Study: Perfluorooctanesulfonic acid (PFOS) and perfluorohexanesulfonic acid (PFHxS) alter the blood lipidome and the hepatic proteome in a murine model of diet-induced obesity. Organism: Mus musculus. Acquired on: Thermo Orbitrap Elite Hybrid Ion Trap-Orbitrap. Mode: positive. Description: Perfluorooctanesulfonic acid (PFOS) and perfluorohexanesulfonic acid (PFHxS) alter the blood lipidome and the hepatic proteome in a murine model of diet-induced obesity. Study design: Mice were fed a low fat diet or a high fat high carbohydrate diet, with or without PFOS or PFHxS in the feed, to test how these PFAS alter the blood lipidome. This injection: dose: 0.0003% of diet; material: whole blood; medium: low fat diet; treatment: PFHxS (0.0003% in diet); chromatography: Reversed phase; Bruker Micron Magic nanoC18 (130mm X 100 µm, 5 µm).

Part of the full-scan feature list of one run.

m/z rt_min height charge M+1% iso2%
354.692 39.88 9.0e2 - - -
431.069 39.92 1.0e4 - - -
769.492 39.92 2.1e3 - - -
402.358 39.92 1.9e3 - - -
786.520 39.92 1.4e3 - - -
434.087 39.92 1.2e3 - - -
354.680 39.92 1.2e3 - - -
355.414 39.92 1.0e3 - - -
659.286 39.92 9.3e2 - - -
725.466 39.94 2.0e3 - - -
747.448 39.94 1.9e3 - - -
742.493 39.94 1.6e3 - - -
355.502 39.94 1.6e3 - - -
397.310 39.94 8.6e2 - - -
397.078 39.99 9.4e3 1 22 -
703.422 39.99 1.8e3 - - -
441.104 39.99 1.7e3 - - -
681.441 39.99 1.4e3 - - -
437.326 39.99 1.4e3 - - -
436.282 39.99 9.2e2 - - -
455.350 39.99 8.6e2 - - -
531.101 39.99 7.8e2 - - -
659.395 40.02 1.6e3 - - -
835.218 40.06 1.2e3 - - -
548.095 40.06 9.0e2 - - -
371.277 40.06 8.6e2 - - -
581.084 40.06 7.4e2 - - -
354.565 40.06 7.0e2 - - -
355.467 40.09 1.2e3 - - -
354.338 40.11 1.3e3 - - -
637.146 40.11 1.1e3 - - -
499.128 40.11 9.4e2 - - -
374.102 40.14 2.3e3 - - -
355.420 40.14 1.5e3 - - -
367.245 40.14 1.2e3 - - -
354.723 40.14 1.1e3 - - -
425.110 40.19 1.9e3 - - -
476.040 40.19 7.3e2 - - -
432.068 40.23 2.7e3 - - -
663.427 40.23 1.6e3 - - -
766.535 40.23 9.3e2 - - -
517.370 40.23 9.0e2 - - -
607.133 40.23 8.0e2 - - -
619.401 40.25 1.8e3 - - -
439.125 40.25 1.6e3 - - -
369.125 40.27 7.9e3 - - -
575.375 40.27 2.2e3 - - -
355.475 40.27 1.1e3 - - -
763.602 40.27 9.6e2 - - -
355.455 40.27 9.5e2 - - -
354.579 40.27 7.4e2 - - -
531.349 40.32 1.6e3 - - -
727.459 40.32 1.5e3 - - -
628.193 40.44 1.5e4 1 51 36
765.154 40.44 1.5e4 - - -
373.103 40.44 1.4e4 - - -
579.104 40.44 1.4e4 - - -
367.992 40.44 1.2e4 - - -
593.156 40.44 1.2e4 1 44 31
595.380 40.44 1.2e4 1 32 -
781.186 40.44 8.6e3 - - -
639.406 40.44 8.3e3 1 29 -
734.568 40.44 8.2e3 - - -
702.212 40.44 7.9e3 - - -
595.135 40.44 7.8e3 - - -
651.143 40.44 7.6e3 - - -
776.230 40.44 7.4e3 - - -
667.175 40.44 7.2e3 1 54 39
799.180 40.44 7.0e3 1 68 54
506.086 40.44 6.8e3 - - -
767.152 40.44 6.3e3 1 51 -
565.052 40.44 6.1e3 1 53 31
709.166 40.44 5.6e3 - - -
491.035 40.44 5.1e3 1 41 -
590.425 40.44 4.9e3 - - -
725.162 40.44 4.7e3 1 67 -
747.571 40.44 4.7e3 - - -
617.424 40.44 4.5e3 - - -
573.398 40.44 4.5e3 - - -
605.135 40.44 4.4e3 1 37 -
634.451 40.44 4.2e3 - - -
732.552 40.44 4.2e3 - - -
814.630 40.44 4.2e3 - - -
683.432 40.44 4.2e3 - - -
784.584 40.44 4.1e3 - - -
493.049 40.44 4.0e3 - - -
704.210 40.44 3.8e3 - - -
812.615 40.44 3.8e3 - - -
529.372 40.44 3.7e3 - - -
778.228 40.44 3.7e3 - - -
639.090 40.44 3.7e3 - - -
908.237 40.44 3.7e3 - - -
810.599 40.44 3.6e3 - - -
477.282 40.44 3.6e3 - - -
1148.324 40.44 3.6e3 - - -
753.611 40.44 3.5e3 - - -
433.255 40.44 3.5e3 - - -
678.477 40.44 3.2e3 - - -
746.605 40.44 3.0e3 - - -
546.398 40.44 2.9e3 - - -
1117.282 40.44 2.8e3 - - -
547.094 40.44 2.7e3 - - -
681.133 40.44 2.7e3 - - -
772.583 40.44 2.6e3 - - -
874.200 40.44 2.6e3 - - -
1077.302 40.44 2.5e3 - - -
1223.342 40.44 2.4e3 - - -
621.076 40.44 2.3e3 - - -
834.218 40.44 2.2e3 - - -
859.202 40.44 1.9e3 - - -
784.185 40.44 1.9e3 - - -
354.735 40.44 1.8e3 - - -
363.022 40.44 1.8e3 - - -
355.449 40.44 1.8e3 - - -
473.344 40.44 1.7e3 - - -
679.154 40.44 1.7e3 - - -
502.141 40.44 1.6e3 - - -
612.181 40.44 1.6e3 - - -
1154.279 40.44 1.5e3 - - -
604.157 40.44 1.4e3 - - -
355.483 40.44 1.4e3 - - -
785.145 40.44 1.3e3 - - -
553.016 40.44 1.3e3 - - -
507.328 40.52 1.4e4 1 24 -
551.354 40.52 1.1e4 1 34 -
415.303 40.52 4.5e3 - - -
839.175 40.52 6.5e2 - - -
463.303 40.57 1.4e4 1 29 -
371.277 40.57 4.6e3 - - -
419.277 40.61 1.7e4 1 23 -
375.250 40.61 8.9e3 - - -
425.216 40.66 1.3e4 - - -
397.295 40.66 1.6e3 - - -
354.567 40.66 1.1e3 - - -
604.538 40.66 8.0e2 - - -
505.086 40.70 1.8e4 - - -
401.021 40.70 1.1e4 1 25 19
409.115 40.70 1.1e4 1 20 -
471.097 40.70 7.5e3 1 34 -
432.069 40.70 7.0e3 - - -
640.630 40.70 4.9e3 - - -
475.038 40.70 4.1e3 - - -
441.321 40.70 3.9e3 - - -
433.065 40.70 3.8e3 - - -
783.185 40.70 3.6e3 - - -
603.156 40.70 3.4e3 - - -
355.433 40.70 2.5e3 - - -
360.322 40.70 2.4e3 - - -
354.760 40.70 2.2e3 - - -
619.438 40.70 2.0e3 - - -
415.357 40.70 2.0e3 - - -
354.633 40.70 1.9e3 - - -
913.193 40.70 1.9e3 - - -
611.183 40.70 1.9e3 - - -
354.662 40.70 1.8e3 - - -
367.300 40.70 1.8e3 - - -
932.223 40.70 1.8e3 - - -
354.575 40.70 1.7e3 - - -
354.695 40.70 1.7e3 - - -
397.311 40.70 1.6e3 - - -
435.079 40.70 1.6e3 - - -
354.794 40.70 1.6e3 - - -
370.085 40.70 1.5e3 - - -
355.514 40.70 1.5e3 - - -
354.730 40.70 1.5e3 - - -
769.151 40.70 1.4e3 - - -
354.743 40.70 1.4e3 - - -
418.016 40.70 1.3e3 - - -
399.326 40.70 1.3e3 - - -
508.083 40.70 1.3e3 - - -
427.074 40.70 1.2e3 - - -
390.277 40.70 1.2e3 - - -
747.608 40.70 1.1e3 - - -
381.261 40.77 1.9e3 - - -
383.141 40.89 1.7e4 1 20 -
707.167 40.89 1.6e4 1 52 -
855.205 40.89 1.5e4 1 66 45
628.193 40.89 1.3e4 - - -
1079.260 40.89 1.1e4 - - -
595.135 40.89 1.1e4 - - -
799.181 40.89 9.8e3 - - -
744.588 40.89 9.6e3 1 34 -
766.155 40.89 9.0e3 - - -
718.572 40.89 7.7e3 1 52 -
782.187 40.89 6.8e3 - - -
929.223 40.89 6.7e3 - - -
1000.287 40.89 5.0e3 - - -
638.126 40.89 4.5e3 - - -
1081.259 40.89 4.1e3 - - -
931.223 40.89 3.3e3 - - -
653.142 40.89 3.3e3 - - -
857.184 40.89 3.0e3 1 76 50
927.267 40.89 2.8e3 - - -
487.360 40.89 2.7e3 - - -
710.166 40.89 2.5e3 - - -
982.256 40.89 2.3e3 1 85 -
770.604 40.89 2.3e3 - - -
815.634 40.89 2.0e3 - - -
575.411 40.89 1.9e3 - - -
733.555 40.89 1.9e3 - - -
